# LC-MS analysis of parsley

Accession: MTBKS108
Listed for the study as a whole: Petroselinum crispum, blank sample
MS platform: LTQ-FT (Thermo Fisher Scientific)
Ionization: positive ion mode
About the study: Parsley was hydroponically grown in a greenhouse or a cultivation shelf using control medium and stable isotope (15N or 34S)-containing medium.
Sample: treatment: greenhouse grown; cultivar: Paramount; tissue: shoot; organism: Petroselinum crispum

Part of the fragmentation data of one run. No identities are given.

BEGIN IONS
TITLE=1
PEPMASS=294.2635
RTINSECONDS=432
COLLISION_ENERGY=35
249.137 100
275.917 9
253.034 8
173.019 4
END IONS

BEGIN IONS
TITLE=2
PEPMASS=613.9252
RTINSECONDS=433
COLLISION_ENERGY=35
358.085 100
572.934 80
343.138 76
577.961 72
269.122 60
487.387 42
END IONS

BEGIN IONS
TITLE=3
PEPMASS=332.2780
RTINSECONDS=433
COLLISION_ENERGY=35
313.941 100
290.755 58
256.188 26
252.990 21
227.152 15
289.206 15
291.938 11
276.238 10
269.153 10
309.721 8
243.863 7
230.860 7
307.982 7
300.046 6
273.142 5
255.263 5
233.750 5
END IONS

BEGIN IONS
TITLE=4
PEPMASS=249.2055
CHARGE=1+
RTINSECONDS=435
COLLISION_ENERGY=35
172.940 100
114.905 36
116.942 12
175.077 10
231.072 7
100.923 6
END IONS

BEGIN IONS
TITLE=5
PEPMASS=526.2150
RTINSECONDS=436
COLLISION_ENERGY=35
466.971 100
482.745 50
509.117 48
479.662 48
398.990 35
502.411 28
487.759 28
507.882 25
510.999 22
END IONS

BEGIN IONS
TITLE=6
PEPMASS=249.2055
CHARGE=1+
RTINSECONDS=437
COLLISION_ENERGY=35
173.111 100
115.059 33
116.977 14
231.076 12
175.015 11
100.992 7
190.968 3
193.078 2
END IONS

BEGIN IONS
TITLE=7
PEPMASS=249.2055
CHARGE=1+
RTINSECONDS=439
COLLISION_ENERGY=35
172.928 100
114.888 37
116.955 12
174.975 11
230.912 7
100.999 5
203.040 4
193.083 3
END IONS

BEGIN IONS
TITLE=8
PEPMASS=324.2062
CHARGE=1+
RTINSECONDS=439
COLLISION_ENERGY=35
268.137 100
212.141 4
END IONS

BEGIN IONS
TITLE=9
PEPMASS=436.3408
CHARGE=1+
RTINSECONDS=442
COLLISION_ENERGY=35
390.988 100
390.358 7
278.832 3
148.901 3
END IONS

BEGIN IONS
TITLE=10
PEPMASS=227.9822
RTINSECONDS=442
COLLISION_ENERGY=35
186.872 100
210.102 5
191.118 3
END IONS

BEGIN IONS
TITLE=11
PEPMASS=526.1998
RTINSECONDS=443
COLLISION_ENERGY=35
466.944 100
507.305 33
171.878 31
443.691 18
END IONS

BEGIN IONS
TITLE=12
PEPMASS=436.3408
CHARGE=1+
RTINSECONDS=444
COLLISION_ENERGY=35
391.075 100
390.349 11
148.954 4
278.919 3
419.015 2
END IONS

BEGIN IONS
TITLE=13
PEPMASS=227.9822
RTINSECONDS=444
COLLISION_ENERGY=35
186.982 100
209.069 5
210.037 2
END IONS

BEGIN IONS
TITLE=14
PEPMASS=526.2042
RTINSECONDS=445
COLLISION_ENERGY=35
508.332 100
342.134 83
435.878 70
428.420 61
466.865 48
507.481 39
452.547 32
172.091 26
END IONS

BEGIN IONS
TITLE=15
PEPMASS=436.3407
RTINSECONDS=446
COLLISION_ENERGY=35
391.042 100
260.273 6
390.327 4
END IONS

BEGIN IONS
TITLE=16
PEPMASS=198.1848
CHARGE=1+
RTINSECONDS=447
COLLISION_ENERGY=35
82.941 100
96.894 96
107.021 55
120.931 55
68.942 47
80.918 42
92.961 40
94.999 36
110.981 32
99.922 28
180.198 23
114.117 23
127.985 22
79.003 22
124.945 20
109.092 20
66.970 19
85.979 18
163.062 17
71.991 15
85.029 13
70.995 13
142.060 11
156.097 10
156.968 9
135.130 8
181.136 8
123.996 7
138.970 6
110.066 5
123.051 5
154.086 3
90.888 3
161.186 3
84.069 3
119.026 2
END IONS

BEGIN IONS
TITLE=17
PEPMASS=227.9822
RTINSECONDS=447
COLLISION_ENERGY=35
186.913 100
210.026 4
211.084 3
209.130 3
191.154 2
END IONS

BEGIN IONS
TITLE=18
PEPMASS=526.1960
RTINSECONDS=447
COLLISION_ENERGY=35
484.866 100
463.888 78
480.562 75
427.988 49
355.161 46
438.414 43
507.745 34
191.979 32
512.127 28
END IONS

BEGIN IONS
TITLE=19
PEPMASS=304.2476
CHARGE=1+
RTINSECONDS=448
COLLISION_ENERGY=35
287.087 100
286.350 99
262.779 85
280.737 16
199.178 12
283.312 11
263.992 7
276.036 6
259.275 3
288.295 2
END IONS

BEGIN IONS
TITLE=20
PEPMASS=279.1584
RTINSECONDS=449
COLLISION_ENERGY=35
204.813 100
148.981 29
261.068 18
167.017 10
237.882 9
221.249 5
233.034 4
193.095 3
108.999 3
174.974 2
222.949 2
END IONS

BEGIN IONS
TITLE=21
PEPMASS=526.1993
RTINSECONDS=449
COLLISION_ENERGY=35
490.756 100
508.238 34
484.930 30
303.703 28
485.864 25
463.213 25
481.053 24
446.277 12
509.365 12
END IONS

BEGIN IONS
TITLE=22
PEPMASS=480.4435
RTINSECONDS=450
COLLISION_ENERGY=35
439.114 100
399.063 62
466.821 42
465.453 38
209.187 36
254.965 25
461.948 23
457.172 19
END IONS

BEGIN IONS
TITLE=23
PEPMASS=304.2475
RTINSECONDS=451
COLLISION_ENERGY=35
262.799 100
263.757 13
280.816 7
199.147 4
245.008 4
227.995 3
240.803 3
END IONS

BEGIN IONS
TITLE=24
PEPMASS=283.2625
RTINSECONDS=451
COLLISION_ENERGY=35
265.173 100
247.197 50
94.990 17
149.055 15
134.933 14
109.075 11
241.867 11
123.083 8
121.005 7
213.159 7
137.108 6
163.127 5
151.131 5
227.134 5
93.045 4
164.874 4
266.966 4
177.076 3
81.032 3
111.041 3
185.114 3
129.110 3
170.101 2
268.248 2
207.145 2
241.187 2
225.048 2
96.956 2
END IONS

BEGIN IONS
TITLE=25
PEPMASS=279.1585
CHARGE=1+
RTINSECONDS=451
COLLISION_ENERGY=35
149.027 100
261.176 45
237.972 18
167.088 18
221.087 9
161.134 9
237.071 9
145.087 8
95.051 8
163.030 7
233.097 7
164.966 7
243.225 6
209.136 5
201.034 4
207.054 4
219.866 4
154.910 3
193.107 3
135.040 3
104.867 3
146.931 3
173.145 2
183.106 2
END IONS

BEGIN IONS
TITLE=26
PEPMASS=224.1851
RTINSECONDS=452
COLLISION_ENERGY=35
207.017 100
182.937 82
208.011 14
177.940 9
200.790 6
177.082 2
END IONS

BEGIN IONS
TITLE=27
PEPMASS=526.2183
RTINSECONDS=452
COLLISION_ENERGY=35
428.202 100
462.988 69
432.931 68
507.823 61
467.564 57
END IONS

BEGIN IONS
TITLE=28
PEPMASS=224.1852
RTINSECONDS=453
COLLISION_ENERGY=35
207.026 100
182.822 88
207.978 15
177.945 6
200.860 5
END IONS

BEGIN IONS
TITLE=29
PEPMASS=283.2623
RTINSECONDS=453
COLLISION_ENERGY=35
265.193 100
247.282 45
94.929 17
109.022 15
135.107 14
149.108 12
163.171 10
121.091 9
184.913 7
241.206 7
266.919 5
169.122 5
165.059 5
96.930 5
151.098 4
268.063 4
223.078 4
155.057 4
183.167 4
242.084 4
136.988 4
213.084 4
107.066 3
129.075 3
251.262 3
177.138 3
238.267 3
124.869 3
143.128 2
115.137 2
227.195 2
111.005 2
112.980 2
END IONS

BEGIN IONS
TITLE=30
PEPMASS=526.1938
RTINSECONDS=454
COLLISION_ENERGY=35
485.039 100
480.088 98
502.760 74
508.919 57
385.740 43
508.239 23
END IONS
